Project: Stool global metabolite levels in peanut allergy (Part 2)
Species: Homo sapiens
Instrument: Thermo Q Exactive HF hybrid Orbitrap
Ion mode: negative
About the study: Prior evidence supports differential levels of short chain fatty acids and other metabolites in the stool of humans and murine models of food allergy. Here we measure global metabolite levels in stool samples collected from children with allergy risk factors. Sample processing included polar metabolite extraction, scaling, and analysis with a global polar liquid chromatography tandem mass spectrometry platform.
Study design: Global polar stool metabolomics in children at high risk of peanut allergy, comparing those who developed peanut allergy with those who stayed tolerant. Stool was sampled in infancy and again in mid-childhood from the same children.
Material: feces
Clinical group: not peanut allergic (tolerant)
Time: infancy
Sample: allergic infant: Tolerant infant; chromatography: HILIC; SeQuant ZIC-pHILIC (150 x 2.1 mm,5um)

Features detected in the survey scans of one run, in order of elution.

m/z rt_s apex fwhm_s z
253.1442 1054 1.5e5 37 -
80.0107 1054 6.6e4 80 -
252.0759 1056 9.2e4 7 1
235.1700 1056 6.2e4 93 -
157.1340 1056 5.7e4 114 -
93.0178 1057 4.2e4 29 -
252.2181 1058 1.0e5 11 1
91.0388 1058 5.5e4 10 -
89.0383 1058 4.7e4 11 -
180.0872 1059 2.4e5 61 -
233.1545 1059 4.3e4 156 -
292.1266 1061 5.4e4 44 -
133.0863 1061 4.6e4 44 -
105.9350 1061 4.5e4 37 -
93.0178 1061 4.4e4 25 -
143.1073 1062 2.2e5 266 -
121.0287 1062 1.8e5 111 -
171.1385 1062 7.8e4 132 1
96.9763 1062 4.4e4 7 -
90.0267 1066 7.8e4 113 -
252.2204 1067 8.2e4 14 -
130.0866 1071 1.8e5 158 -
91.0390 1072 7.0e4 14 -
157.1341 1075 4.5e4 13 -
252.2185 1076 6.2e4 10 -
135.0445 1076 4.1e4 18 -
89.0386 1077 4.9e4 9 -
75.0076 1077 4.6e4 61 -
129.0552 1077 4.2e4 10 -
129.1025 1078 1.6e5 50 -
90.0267 1078 7.6e4 63 -
89.0085 1078 4.6e4 11 -
115.0392 1079 4.6e4 34 -
228.9315 1081 8.3e4 112 -
162.9595 1082 1.0e5 100 -
89.0383 1085 4.9e4 5 -
105.9350 1085 4.6e4 17 -
246.9298 1085 4.3e4 33 -
89.0079 1087 4.8e4 14 -
96.9763 1091 4.2e4 13 -
297.1164 1095 7.1e4 33 -
317.1466 1096 2.2e5 36 1
76.9689 1096 5.1e4 188 -
89.0386 1096 4.9e4 14 -
91.0389 1099 7.1e4 27 -
98.0237 1099 4.2e4 44 -
105.9350 1103 4.6e4 17 -
89.0083 1104 4.8e4 12 -
128.0345 1105 6.9e4 27 -
133.0863 1106 4.4e4 31 -
257.1118 1108 2.2e5 22 -
91.0388 1108 6.7e4 9 -
268.1414 1108 6.5e4 38 -
129.0549 1108 5.0e4 38 -
231.1198 1109 9.5e4 24 -
173.1709 1110 6.5e4 11 2
115.0392 1110 4.8e4 25 -
213.1216 1113 1.4e5 21 1
279.0937 1113 8.0e4 27 -
91.0388 1113 5.4e4 5 -
89.0384 1113 5.3e4 20 -
96.9764 1113 4.5e4 15 -
173.0872 1115 6.8e4 17 -
247.0974 1115 5.2e4 27 1
87.0077 1116 5.8e4 187 -
151.0394 1116 5.1e4 28 -
93.0178 1116 4.1e4 16 -
96.9687 1120 1.8e5 183 -
95.9791 1120 8.6e4 645 -
80.0107 1120 5.5e4 95 -
94.9630 1120 4.0e4 19 -
89.0387 1121 5.0e4 12 -
91.0388 1123 6.2e4 12 -
112.9363 1125 1.1e5 7 -
94.9919 1125 5.9e4 104 -
89.0078 1129 4.0e4 11 -
246.9296 1135 6.1e4 22 -
122.9667 1136 1.1e5 83 -
180.9575 1136 9.2e4 28 -
76.9902 1136 4.1e4 47 -
143.1071 1141 1.8e5 17 -
101.0234 1144 8.0e4 24 -
96.9764 1144 4.2e4 12 -
129.0549 1147 5.2e4 66 -
89.0384 1150 5.0e4 8 -
145.1286 1150 4.6e4 9 -
90.0267 1151 8.2e4 95 -
91.0389 1151 6.8e4 26 -
157.1340 1153 4.0e4 58 -
101.0234 1155 9.2e4 70 -
313.1856 1155 6.0e4 26 -
96.9764 1155 4.4e4 22 -
91.0386 1156 5.7e4 8 -
203.0882 1158 9.7e4 22 1
251.0623 1158 6.8e4 22 1
219.0659 1158 5.0e4 25 -
105.9350 1158 4.4e4 32 -
185.0902 1159 1.4e5 21 -
229.0802 1159 1.3e5 22 1
230.0754 1159 6.7e4 25 -
